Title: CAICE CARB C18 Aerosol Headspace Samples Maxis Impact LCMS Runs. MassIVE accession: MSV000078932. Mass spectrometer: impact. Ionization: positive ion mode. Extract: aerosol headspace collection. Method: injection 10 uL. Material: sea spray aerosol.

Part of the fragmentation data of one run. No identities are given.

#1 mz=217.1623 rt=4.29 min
132.0683 100
132.9589 57
158.0980 43
145.0752 39
142.9517 33
146.0854 24
160.0720 23
119.0578 22
121.1053 18
188.0723 17
116.9845 16
170.0572 16
98.9716 15
156.0784 15
133.0691 15
142.0604 12
100.0818 12
163.0551 11
103.1145 11
131.0593 11
149.0138 11
105.0724 10
158.9849 10
96.9944 10
160.1052 10
114.9455 10
116.9314 10
125.1411 10

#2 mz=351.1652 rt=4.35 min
141.1131 100
253.1041 66
142.1125 39
195.0561 38
161.0995 28
251.1281 28
255.1255 27
176.0992 26
181.1037 25
124.0158 24
194.1684 24
263.1313 24
269.0414 24
211.0117 24
128.0620 23
185.1086 23
305.8320 23
149.0939 22
187.1210 22
163.0780 22
192.0666 22
226.1507 22
233.9928 22
147.0974 22
200.1183 22
169.0952 21
217.0922 21
237.1059 21

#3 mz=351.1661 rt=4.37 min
253.1049 100
141.1125 88
293.1370 52
112.0850 34
210.0895 34
195.0663 30
235.0944 27
211.1348 25
254.1116 19
149.1059 18
181.0869 18
182.0867 18
214.1312 17
318.2240 17
337.0861 17
253.1471 16
299.0983 16
198.0839 15
164.1131 15
183.0998 15
269.0567 15
160.0548 15
242.0953 15
142.0261 14
147.0909 14
280.1823 14
147.1190 14
196.1351 14

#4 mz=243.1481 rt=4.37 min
224.1090 100
225.1130 55
98.9738 51
137.0967 24
180.0753 23
133.0969 23
167.9799 17
138.9525 16
200.1188 16
181.0946 16
230.1149 15
213.0443 14
131.0147 14
183.0325 13
97.0100 13
170.0623 13
230.8911 13
134.9960 13
139.9993 13
146.9719 13
159.1278 13
172.0811 13
209.0885 13
226.1015 13
147.0852 13
174.9872 13
197.0492 13
229.0666 13

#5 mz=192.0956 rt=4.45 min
150.0908 100
149.0835 64
134.0603 58
107.0719 34
108.0803 30
106.0650 16
174.0928 12
151.0965 9
132.0797 9
135.0620 9
164.1029 7
109.0848 7
150.9743 5
181.0731 5
148.0878 4
175.0890 4
132.9564 4
160.0950 4

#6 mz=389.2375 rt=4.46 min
133.0800 100
387.1896 65
141.1141 61
119.0560 59
299.1740 52
256.1079 51
316.1451 44
290.9759 40
180.0931 39
189.1141 39
96.0506 39
97.0609 39
125.0921 37
214.1109 37
222.0810 37
219.0479 37
235.1007 36
166.0806 34
200.1633 34
108.0883 34
182.0599 34
195.1394 33
295.1666 33
120.0652 32
134.1240 32
168.0753 32
231.0695 32
292.1814 32

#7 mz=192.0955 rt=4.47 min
150.0921 100
149.0836 53
134.0598 44
108.0798 38
107.0710 34
106.0643 23
151.0974 16
135.0692 12
174.0935 8
117.0697 7
132.0801 7
132.9609 6
152.0995 6
142.9568 6
181.0750 6
164.0701 6
131.0720 5
94.0649 5
148.0753 5
190.1411 5
138.9972 5
177.0691 5
99.0658 4
66.8885 4
108.0487 4
130.0680 4
167.0869 4
156.0866 4

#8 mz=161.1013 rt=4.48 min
132.0680 100
145.0757 55
131.0589 17
146.0820 16
133.0667 15
119.0579 14
91.0558 10
97.0963 8
116.9830 8
153.0265 8
134.0666 8
98.0155 7
134.9569 7
115.0576 7
144.0885 7
155.0726 7
98.9755 7
104.9910 7
105.0460 7
117.0497 7
102.9652 7
108.8568 7
96.9925 6
123.0257 6
117.0712 6
133.1012 6
104.0456 6
122.0966 6

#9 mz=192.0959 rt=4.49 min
150.0914 100
134.0608 58
149.0834 53
108.0810 31
107.0707 30
106.0639 20
174.0936 13
148.0763 10
151.0944 9
135.0646 7
132.0811 7
120.0745 7
161.1283 7
175.0898 6
117.0635 6
164.0761 6
121.0893 5
165.0315 5
114.9455 5
89.0515 5
147.1142 5
96.9904 4
109.0836 4
85.0531 4
98.9074 4
170.9778 4
49.9141 4
105.0668 4

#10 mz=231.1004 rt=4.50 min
172.1022 100
171.0923 47
198.0821 31
185.1123 27
170.0836 25
144.0669 25
112.0754 22
213.0992 21
169.0737 20
150.9803 18
112.0923 17
157.0151 15
131.0966 15
216.1058 15
129.9788 15
99.0459 14
155.1072 14
143.0494 13
159.0844 13
123.1117 13
146.0822 13
179.1044 13
99.0736 13
103.0438 13
124.0268 13
130.9626 13
145.0826 13
153.0288 13

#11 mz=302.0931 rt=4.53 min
257.0836 100
285.0757 91
129.0450 49
259.1001 42
147.0532 31
258.0845 26
166.0063 25
243.1207 22
286.0773 21
119.0559 18
162.0966 18
229.1721 17
140.9995 17
275.0998 17
265.1382 16
174.9868 16
130.0431 16
244.1481 15
131.0645 15
126.0437 14
126.0258 14
187.9755 14
192.1012 14
169.9963 13
152.1053 13
202.9442 13
164.1412 12
138.0539 12

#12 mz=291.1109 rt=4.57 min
203.1044 100
185.9222 62
133.0759 58
168.9232 56
247.1869 55
209.9442 54
203.9481 52
186.9326 51
141.1133 46
247.0921 44
185.1154 41
229.9342 40
183.0836 37
159.1006 37
150.9425 36
161.1041 36
155.1071 35
152.9624 34
155.0106 34
235.0934 34
247.0181 34
211.0520 34
139.1049 33
237.0812 33
121.0630 33
170.9673 33
175.0092 33
195.9124 33

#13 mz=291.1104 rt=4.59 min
141.0183 100
111.0783 89
123.0738 81
165.0503 80
193.0465 78
247.1024 76
243.0647 72
106.0798 63
95.0379 60
142.1162 60
249.1066 60
109.1058 57
149.0245 57
166.0677 56
268.0115 56
128.9515 55
169.0848 55
206.0037 54
214.1341 53
217.0950 52
180.0664 51
184.9885 51
246.9556 51
134.0964 50
138.0445 50
146.0908 50
156.0809 50
163.0597 50

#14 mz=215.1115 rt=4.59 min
132.9590 100
172.1001 87
171.0910 63
142.9524 50
182.0880 33
137.0944 27
114.9492 23
131.9502 23
144.0724 22
150.9689 21
173.1050 20
173.9668 19
121.1056 16
135.1176 16
145.0828 16
132.0698 15
157.0765 15
155.9700 15
158.0801 15
197.1068 14
98.9763 13
130.9612 13
149.1374 13
90.9475 12
110.1037 11
134.9646 11
111.9859 10
143.0675 10

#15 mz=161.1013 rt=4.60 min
132.0696 100
145.0775 32
131.0602 29
146.0839 16
51.0573 10
133.0767 9
91.0557 9
130.9691 8
104.9929 8
119.0568 7
110.9707 7
89.0440 7
98.9795 7
121.0899 7
104.0486 6
93.0745 6
124.9676 6
148.1144 6
128.9831 6
134.9637 6
115.9974 6
115.0166 5
132.0067 5
139.9859 5
156.9926 5

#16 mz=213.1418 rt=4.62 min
137.0965 100
132.9603 87
109.1030 72
149.9559 67
114.9462 60
150.9666 54
142.9538 48
195.0848 30
172.0995 29
155.1004 29
138.0995 28
107.0842 25
153.0952 25
171.0904 25
194.0740 24
168.9846 23
133.9536 22
119.0861 20
133.1080 20
111.0811 19
45.9573 18
197.0988 18
140.9545 17
153.1262 17
131.9610 16
140.9828 16
91.1107 16
142.9846 16

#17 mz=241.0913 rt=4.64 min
199.0965 100
123.0790 59
156.0809 45
184.0847 36
200.1042 28
116.9840 27
121.1002 27
170.0803 26
98.9752 25
145.1009 25
163.1137 24
170.1124 23
157.0852 22
169.0753 21
183.9699 18
177.0106 17
137.0904 16
147.1309 16
128.0630 16
149.1006 16
159.0900 16
109.1078 15
225.1019 15
73.0962 15
226.0846 15
122.0612 15
198.9776 15
70.0794 14

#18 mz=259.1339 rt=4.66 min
172.0988 100
173.1072 66
171.0900 52
98.9757 32
139.0133 24
211.0596 19
145.0819 18
241.1292 17
137.0952 16
229.0739 15
105.0663 13
133.9658 13
227.1715 13
99.9803 12
144.0664 12
210.1315 12
167.0358 12
129.0398 12
150.0443 12
215.1539 12
239.0296 12
150.0886 11
174.1061 11
111.0798 11
159.0074 11
197.0584 11
107.0869 11
134.0964 11

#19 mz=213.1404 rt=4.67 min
132.9575 100
142.9552 81
114.9454 66
137.0967 55
150.9675 37
131.9457 35
121.0999 29
167.0741 24
185.0859 21
177.1326 18
157.9686 16
105.0684 15
54.8987 15
155.9703 15
160.0449 14
204.1188 14
143.0567 14
116.9245 13
135.1124 13
151.1130 13
100.9711 13
137.1326 13
139.0511 13
139.1168 13
163.0552 13
113.0228 12
161.0301 12
174.9848 12

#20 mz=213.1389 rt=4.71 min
132.9595 100
114.9463 42
142.9543 41
140.9541 17
116.9254 17
211.1102 17
173.9607 16
131.9513 16
150.9718 16
90.9483 15
158.0688 14
118.9920 13
139.1170 12
167.9725 12
110.0073 12
143.0569 12
163.1544 12
155.0778 12
143.9502 11
159.0887 11
171.9703 11
140.9738 11
137.0559 11
139.0567 11
115.0510 11
121.0995 11
124.0293 11
158.0913 11

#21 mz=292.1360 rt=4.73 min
249.1166 100
203.1012 89
234.1080 87
250.1344 81
231.1011 70
167.9161 65
247.0983 58
185.9306 57
123.0814 56
236.1138 51
172.1054 46
248.1157 46
100.1075 45
155.1269 42
233.1101 42
171.0895 42
187.1528 41
276.1161 41
121.1096 40
173.0511 40
174.0885 40
202.9751 40
131.0579 39
140.0752 39
178.0054 38
194.0795 38
227.9348 38
228.0864 38

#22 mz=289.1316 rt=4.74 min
203.1066 100
250.1355 63
158.0897 53
231.0943 50
123.0828 45
248.1331 43
234.0982 41
249.1405 39
235.1062 37
143.0633 31
194.1322 30
189.0429 29
165.1321 28
203.0743 28
205.1454 28
249.1045 28
102.0790 27
116.0447 27
159.0956 27
204.1133 27
233.0882 27
287.1620 27
137.0625 27
183.0405 27
232.0978 27
267.1006 27
131.0579 26
135.0802 26

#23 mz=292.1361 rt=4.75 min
203.1096 100
178.0942 51
161.0952 49
249.1119 47
177.0914 40
143.0581 38
231.1012 38
204.1198 35
123.0849 34
133.0642 34
178.1340 34
230.1714 33
156.0644 31
165.0967 31
256.1423 31
265.1247 31
125.1052 31
137.0670 31
192.9341 31
169.0758 30
209.1147 30
232.1112 30
233.1009 30
105.0742 29
146.1074 29
188.1496 29
273.1335 29
122.0545 28

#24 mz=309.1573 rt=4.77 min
253.1061 100
251.1274 45
211.0895 40
181.0844 32
195.0651 22
210.0886 21
153.0557 18
123.0416 17
254.1072 16
141.1147 13
164.0782 12
124.0503 9
213.1082 9
229.7414 9
130.8441 8
107.0570 8
177.0954 8
247.0714 8
147.1094 8
109.0622 8
136.0865 7
108.0777 7
105.0235 7
107.0817 7
159.1217 7
180.0611 7
152.0367 7
200.0986 7

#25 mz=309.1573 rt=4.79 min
253.1039 100
195.0654 28
251.1278 25
210.0867 18
211.0951 17
135.0821 17
181.0882 16
254.1133 13
212.1140 13
191.1077 11
61.9804 10
124.0532 10
123.0420 9
182.0907 9
119.0571 9
178.9929 8
163.0985 8
175.0770 7
183.0382 7
292.1784 7
105.0909 7
169.0773 7
199.0061 7
231.1333 7
141.1100 7
158.0762 7
192.0987 7
144.0838 7

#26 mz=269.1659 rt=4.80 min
111.0805 100
177.0920 50
153.0930 43
105.0699 40
125.0971 38
123.0779 35
269.1636 30
152.0810 28
190.1018 28
149.0977 28
167.1074 28
121.1045 27
135.0818 27
173.1326 27
154.0950 25
183.0840 25
179.1087 25
175.1098 23
133.1014 21
107.0836 21
113.0604 21
149.1317 20
123.1190 20
111.0464 18
132.9844 18
93.0766 18
203.9485 18
147.0203 16

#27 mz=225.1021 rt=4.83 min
123.0798 100
119.0887 26
121.1002 23
149.0956 21
105.0722 18
116.0573 18
103.0560 16
151.0893 11
209.0506 11
136.1029 11
183.0961 10
132.0540 10
205.0604 10
109.0312 10
128.0589 10
179.0141 10
139.0723 10
132.9568 10
168.9221 10
115.0603 9
150.0961 9
133.0508 9
139.9861 9
152.1201 9
155.1173 9
176.0887 9
119.0266 9
105.0297 9

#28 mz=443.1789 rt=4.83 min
259.0833 100
241.0767 76
277.0965 41
260.0874 29
209.0500 25
245.0728 22
227.0597 22
278.0960 16
242.0836 10
399.2582 10
201.0169 9
258.0722 9
192.0655 8
231.0991 8
211.9285 8
215.0579 8
247.1872 8
154.0119 8
258.1616 8
139.9910 8
180.0668 8
239.1313 8
242.1232 8
166.0347 8
205.9184 8
216.0389 8
429.2239 7
112.0819 7

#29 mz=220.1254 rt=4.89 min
150.0925 100
149.0860 87
192.1025 56
190.0901 51
218.1183 37
134.0594 36
178.0870 29
178.1188 29
163.0971 27
108.0802 26
204.1014 26
107.0744 22
148.0742 21
162.0918 20
98.9759 19
191.0956 14
146.1077 14
90.9476 14
179.0699 13
193.1072 13
173.0147 12
132.0890 12
188.1173 12
134.1018 12
111.9892 12
174.0799 11
180.1065 11
189.1360 11

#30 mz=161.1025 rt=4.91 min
132.0684 100
131.0612 58
145.0762 45
146.0831 37
119.0608 24
133.0737 22
107.1394 11
117.0690 11
115.0487 10
128.9652 9
136.0936 9
101.9848 8
123.0896 8
52.9418 8
116.9827 8
121.1360 8
145.0018 8
146.0573 8
105.0074 8
134.1771 7
139.0042 7
151.0379 7
108.9273 6
